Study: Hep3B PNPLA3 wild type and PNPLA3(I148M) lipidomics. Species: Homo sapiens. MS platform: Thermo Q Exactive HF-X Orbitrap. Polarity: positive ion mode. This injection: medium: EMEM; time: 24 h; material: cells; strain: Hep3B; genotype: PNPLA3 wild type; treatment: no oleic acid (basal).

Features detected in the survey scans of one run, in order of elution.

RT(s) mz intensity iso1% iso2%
551 684.5156 4.9e5 - -
551 816.4929 4.8e5 - -
552 365.3047 7.1e5 - -
552 679.5672 6.8e5 - -
552 531.4074 6.1e5 34 -
552 802.5975 5.2e5 - -
552 847.5482 5.2e5 - -
553 768.4759 6.4e5 - -
553 785.5115 5.3e5 - -
554 683.6081 2.2e6 - -
554 716.4626 1.8e6 43 19
554 673.3667 7.5e5 - -
554 361.2731 6.9e5 - -
554 683.7050 6.7e5 - -
554 390.7694 5.0e5 - -
555 824.5814 1.1e6 62 -
555 801.5932 7.3e5 - -
555 750.5655 2.0e6 41 -
555 758.4709 1.4e6 33 -
555 595.4713 9.0e5 52 -
555 836.4629 6.4e5 38 -
556 826.5344 2.8e6 55 -
556 800.5783 1.0e6 - -
556 822.5678 5.5e5 - -
557 877.5557 5.7e5 - -
558 788.5166 1.7e6 - -
558 682.5612 7.0e5 - -
558 636.4587 5.5e5 50 -
559 387.2887 1.1e6 - -
559 634.4794 7.6e5 57 -
559 823.5476 5.6e5 - -
561 748.5535 1.7e6 - -
561 1010.6624 5.0e5 81 -
562 840.5734 2.7e6 55 -
563 758.4970 7.0e5 42 -
563 704.4285 7.0e5 - -
563 862.4781 6.0e5 52 -
564 749.5569 8.4e5 - -
564 1408.0357 7.6e5 82 -
564 732.4814 4.7e5 - -
564 883.5323 5.6e6 55 17
564 905.5148 2.2e6 61 -
564 337.2732 2.1e6 26 -
564 742.4775 1.9e6 52 24
564 812.5224 1.2e6 43 82
564 705.4669 6.0e5 - -
565 790.5572 3.0e6 45 -
565 784.4867 1.5e6 65 -
565 621.4868 1.4e6 43 -
565 773.5309 1.1e6 40 -
565 710.0217 1.1e6 - -
565 1466.0217 8.0e5 97 42
565 942.5814 6.1e5 - -
566 724.4909 2.3e6 43 -
566 698.5561 8.7e5 53 -
566 674.6192 8.3e5 - -
566 816.5738 7.8e5 51 -
567 874.5570 1.5e6 43 -
567 705.5973 7.5e5 - -
568 720.5370 6.2e5 - -
568 931.5295 5.3e5 80 -
568 1459.0547 5.2e5 - -
569 662.4750 5.1e6 38 11
569 926.5743 4.6e6 63 20
569 880.5843 2.7e6 71 20
569 649.5181 2.6e6 51 17
569 909.5477 1.6e6 42 -
569 704.4649 1.2e6 - -
569 699.0862 1.1e6 - -
569 794.4932 8.9e5 - -
569 521.4567 6.9e5 - -
569 748.5130 5.6e5 55 -
572 792.4926 8.6e5 73 -
572 1458.0521 8.3e5 - -
573 1434.0506 5.5e5 106 -
574 776.5766 8.6e5 - -
574 682.4801 8.2e5 - -
574 353.3048 4.8e5 - -
575 549.4871 3.2e6 35 -
575 830.4981 2.8e6 59 21
575 677.5590 2.3e6 44 -
575 1617.0198 5.4e5 - -
576 623.5024 3.3e6 - -
576 608.4642 2.7e6 28 -
576 566.4178 2.5e6 37 -
576 734.4726 7.1e5 54 -
576 1538.0409 4.8e5 93 -
576 846.4593 4.8e5 - -
577 700.5269 1.8e6 - -
577 571.4725 1.1e6 59 -
577 760.5809 1.0e6 - -
577 801.5965 8.2e5 56 -
578 1484.0662 5.6e5 93 -
579 547.4713 8.6e5 - -
579 734.5505 6.0e5 - -
580 852.5565 3.1e6 52 -
580 814.5616 7.6e5 - -
580 784.5660 7.2e5 - -
580 524.5037 5.7e5 - -
581 774.5720 1.3e6 54 -
581 818.5081 1.2e6 71 59
581 780.6379 1.1e6 - -
581 731.6175 7.4e5 - -
581 924.2688 6.5e5 - -
582 768.4931 1.7e6 45 -
582 856.5112 7.2e5 85 -
582 925.2685 6.5e5 92 -
583 730.4766 1.1e6 - -
584 742.5375 3.0e6 - -
584 781.6411 5.8e5 - -
584 738.6454 4.8e5 - -
585 881.5145 5.1e6 54 15
585 788.5218 3.9e6 55 -
585 1735.0843 1.9e6 106 62
585 812.5440 1.8e6 50 -
585 798.5628 1.7e6 42 -
585 726.5431 1.5e6 48 -
585 1249.7376 1.3e6 64 32
585 313.2733 1.1e6 - -
585 780.4691 9.3e5 - -
585 1589.0618 8.9e5 112 45
585 897.4807 8.8e5 - -
585 1719.0634 6.4e5 - -
585 1639.0799 5.6e5 110 -
586 1227.7571 3.3e6 50 29
586 523.4719 2.1e6 47 -
586 1244.7822 1.2e6 96 37
586 1468.0382 1.1e6 80 43
586 721.5857 8.5e5 36 -
586 1040.6724 7.7e5 56 -
586 761.5320 7.3e5 - -
586 676.5260 7.0e5 - -
586 708.5538 6.5e5 - -
586 736.5473 6.2e5 - -
586 747.5642 5.4e5 - -
587 597.4874 4.1e6 39 -
587 1597.0327 1.9e6 108 62
587 214.4242 9.3e5 - -
587 766.5947 8.6e5 56 -
587 1518.0527 6.8e5 - -
587 369.3510 6.3e5 - -
587 1593.0227 5.7e5 128 -
587 694.8819 4.8e5 - -
588 1761.1039 1.4e6 77 -
588 712.5125 1.1e6 - -
588 724.7988 9.2e5 - -
588 778.5638 8.0e5 - -
588 1476.0052 7.8e5 74 -
588 684.2963 4.8e5 - -
589 750.5637 3.3e6 48 -
589 760.4869 2.1e6 45 -
589 1623.0489 1.6e6 112 59
589 717.5249 1.3e6 - -
589 325.2734 1.2e6 - -
589 796.5135 8.5e5 41 -
589 736.3444 8.2e5 - -
589 363.2888 7.6e5 - -
589 850.5978 4.9e5 - -
589 827.5998 4.8e5 - -
590 711.5403 4.2e6 42 10
590 840.5736 3.0e6 52 21
590 743.5404 1.5e6 - -
590 816.5741 1.3e6 64 -
590 340.2924 1.1e6 - -
590 822.5286 6.1e5 - -
590 1615.0801 6.1e5 94 -
590 387.2888 1.4e6 30 -
590 649.5179 1.3e6 - -
590 1787.1184 1.2e6 122 61
590 823.5470 9.2e5 - -
590 923.4971 8.9e5 - -
590 690.5049 5.4e5 - -
590 1770.0922 5.1e5 - -
591 826.5941 9.3e5 - -
591 809.6827 4.8e5 - -
592 907.5302 4.5e6 55 18
592 838.5577 1.4e6 59 -
592 929.5115 6.2e5 59 -
593 1620.0408 6.9e5 84 -
593 571.4607 6.2e5 - -
594 764.5197 4.3e6 56 -
594 800.5888 8.2e5 - -
594 698.4948 6.6e5 - -
595 928.5912 1.7e6 53 26
595 1669.0527 7.9e5 142 53
595 911.5649 5.4e5 - -
596 759.5620 3.5e6 - -
596 702.5347 1.2e6 - -
596 651.5341 1.1e6 44 -
596 756.6159 6.6e5 - -
596 697.4854 6.2e5 - -
596 1619.0366 6.2e5 - -
596 790.5903 5.4e5 - -
597 806.4975 3.3e6 49 -
597 756.4755 1.6e6 50 -
597 814.5361 1.5e6 50 -
597 756.6339 8.9e5 - -
597 794.5075 8.2e5 60 -
597 822.4617 7.0e5 - -
597 762.6726 5.1e5 - -
598 1517.9991 1.0e6 87 -
598 880.5842 1.0e6 40 -
598 1568.0134 8.5e5 97 52
598 282.2787 6.2e5 - -
599 738.5296 6.1e6 40 -
599 719.5714 2.0e6 37 -
599 757.4894 6.5e5 - -
599 721.5013 2.6e6 39 -
599 743.4825 1.5e6 41 -
599 720.4949 7.6e5 - -
599 602.5221 6.7e5 - -
600 722.5337 1.3e6 - -
601 764.5468 2.0e6 39 -
601 573.4874 1.1e6 - -
601 536.5033 6.8e5 - -
602 832.5103 1.2e6 - -
602 722.5698 1.1e6 - -
603 819.5124 2.9e6 36 -
603 686.5569 9.9e5 - -
603 577.5100 7.4e5 - -
604 824.5918 3.0e6 - -
604 1515.0459 1.4e6 66 -
604 879.5772 1.3e6 - -
604 780.3968 1.2e6 - -
604 1538.1028 8.7e5 - -
604 1495.0535 7.7e5 - -
604 871.5232 7.7e5 - -
604 1486.0800 5.9e5 - -
605 780.4439 3.5e6 52 -
605 883.6032 2.4e6 - -
605 1590.0735 2.0e6 89 70
605 1181.8173 1.8e6 - -
605 1472.0652 1.7e6 73 -
605 1192.3080 1.3e6 - -
605 1527.0608 1.0e6 79 -
605 1189.7999 8.5e5 - -
606 575.5029 6.0e6 48 -
606 818.5081 5.6e6 - -
606 1582.0815 2.4e6 114 59
606 1565.0630 1.8e6 - -
606 1510.0825 1.6e6 104 51
606 864.5079 1.3e6 - -
606 776.1968 1.1e6 - -
606 800.0284 1.0e6 92 -
606 747.5177 9.1e5 - -
606 716.5802 8.9e5 - -
606 1514.0406 8.4e5 - -
607 788.5461 4.2e6 40 -
607 780.1548 2.3e6 54 -
607 799.5284 2.1e6 44 -
607 1541.0522 1.6e6 63 -
607 825.5932 1.5e6 - -
607 870.5222 1.5e6 - -
607 771.5180 1.4e6 - -
607 780.9326 1.3e6 - -
607 1552.0656 9.5e5 - -
607 1582.5812 6.5e5 - -
608 775.2066 3.9e6 - -
608 836.5442 3.3e6 53 -
608 882.5981 3.3e6 - -
608 1192.8086 2.5e6 - -
608 780.9552 2.4e6 58 -
608 1536.0993 2.1e6 102 -
608 803.0367 1.8e6 - -
608 409.7533 1.7e6 - -
608 785.5632 1.0e6 - -
608 1484.0691 9.6e5 - -
608 787.9828 3.9e6 - -
608 1572.0902 2.2e6 - -
608 214.4236 1.5e6 - -
608 1181.3158 1.4e6 113 -
608 1566.0651 1.1e6 65 -
608 1805.2208 8.9e5 - -
608 1572.5952 6.7e5 - -
609 1586.1156 4.9e6 98 52
609 781.6236 3.8e6 - -
609 1006.6697 1.7e6 55 -
609 780.1712 1.4e6 - -
609 302.7896 8.0e5 - -
609 1558.0733 5.2e5 - -
610 791.5440 3.0e6 80 -
610 1498.0868 2.5e6 84 -
610 715.5734 2.2e6 - -
610 1041.7016 2.1e6 96 -
610 1193.3121 1.4e6 - -
610 1046.6585 1.4e6 - -
610 810.5719 1.3e6 - -
610 571.4615 7.0e5 - -
611 520.5079 1.4e6 - -
612 1556.0737 8.8e5 - -
612 826.5949 7.0e5 - -
613 828.5509 6.5e6 52 -
613 740.5423 1.3e6 - -
613 703.5416 7.1e5 - -
613 201.6387 6.4e5 - -
614 814.5586 2.2e6 36 -
614 813.3055 1.1e6 - -
614 723.5148 1.1e6 - -
614 914.5732 1.0e6 - -
614 524.5037 7.9e5 - -
615 1456.0368 1.5e6 90 -
615 844.5259 1.4e6 72 -
615 810.5795 1.3e6 - -
615 1468.0373 1.2e6 94 -
615 570.5464 5.2e6 32 -
615 732.6724 1.8e6 - -
615 744.4101 1.8e6 - -
615 823.5472 1.6e6 - -
615 782.4752 1.2e6 - -
615 780.9469 1.1e6 - -
615 799.9133 1.1e6 - -
615 787.5293 1.0e6 - -
615 776.4580 9.6e5 - -
615 302.7928 8.0e5 - -
616 1544.0684 6.3e6 89 -
616 847.6013 3.5e6 54 -
616 341.3048 3.3e6 - -
616 1494.0529 2.4e6 71 42
616 745.4263 9.7e5 - -
616 282.2787 5.2e5 - -
617 760.4858 5.8e6 42 -
617 840.5756 5.2e6 71 30
617 664.5261 2.2e6 43 -
617 830.5737 2.1e6 - -
617 1497.9950 1.4e6 85 -
617 1487.0298 1.3e6 106 -
617 772.5138 7.5e5 - -
618 1570.0822 1.3e6 - -
618 824.5480 1.1e6 - -
618 367.3204 1.0e6 - -
618 1525.0107 8.2e5 - -
618 747.5167 7.0e5 - -
618 1548.0897 6.7e5 - -
619 385.2732 2.8e6 19 -
619 676.4905 2.3e6 45 -
619 866.5894 2.1e6 44 -
619 1513.0418 1.5e6 - -
619 752.5590 9.2e5 - -
619 577.5141 8.8e5 - -
619 384.3254 7.8e5 - -
620 688.5207 9.3e5 - -
620 1484.0582 7.3e5 - -
621 1556.0941 9.1e5 - -
622 861.5469 3.8e6 54 -
622 1546.0778 3.0e6 51 -
622 1514.0466 1.9e6 - -
622 771.5159 1.2e6 - -
622 1551.0233 8.7e5 - -
622 802.4711 7.8e5 - -
622 645.4964 5.7e5 - -
622 795.5104 5.6e5 - -
622 574.4470 5.4e5 - -
623 786.5012 6.5e6 44 -
623 721.5476 2.2e6 - -
623 1539.0614 1.9e6 87 73
623 1571.0867 1.5e6 60 -
623 1625.0609 1.2e6 105 -
623 758.3806 7.8e5 - -
623 748.5480 7.7e5 - -
623 1508.0647 7.2e5 108 -
623 883.5299 6.0e5 - -
623 696.4961 5.7e5 - -
624 1482.0509 1.4e6 84 -
624 688.4909 1.3e6 - -
624 722.5690 6.7e5 - -
624 822.5268 5.2e6 55 -
624 1649.0655 8.5e5 139 -
624 526.4824 6.1e5 - -
624 723.5732 5.6e5 - -
625 708.6094 1.5e6 30 -
625 599.5028 7.5e5 - -
625 826.6012 6.2e5 - -
625 339.2784 5.6e5 - -
625 735.5344 4.9e5 - -
626 885.5479 4.6e6 44 -
626 492.4769 2.7e6 34 -
626 887.5615 2.4e6 51 -
626 510.4876 1.6e6 53 -
626 907.5311 1.1e6 50 -
626 532.4696 1.1e6 - -
626 698.5552 5.9e5 - -
627 683.6084 1.8e6 49 -
627 727.6697 8.9e5 64 -
627 647.6446 8.6e5 54 -
627 824.5369 7.9e5 - -
627 659.5121 6.0e5 - -
627 743.6764 5.1e5 - -
627 762.6714 4.9e5 - -
628 627.5338 4.9e6 45 15
628 702.5064 4.8e6 41 -
628 797.5297 3.8e6 56 17
628 862.6249 3.3e6 45 18
628 817.5522 1.1e6 - -
628 716.5667 1.1e6 - -
628 1050.6934 8.8e5 - -
628 651.5344 8.2e5 41 -
628 813.4977 7.7e5 - -
628 468.3889 7.3e5 - -
628 820.5184 7.3e5 - -
628 1557.1027 6.1e5 88 -
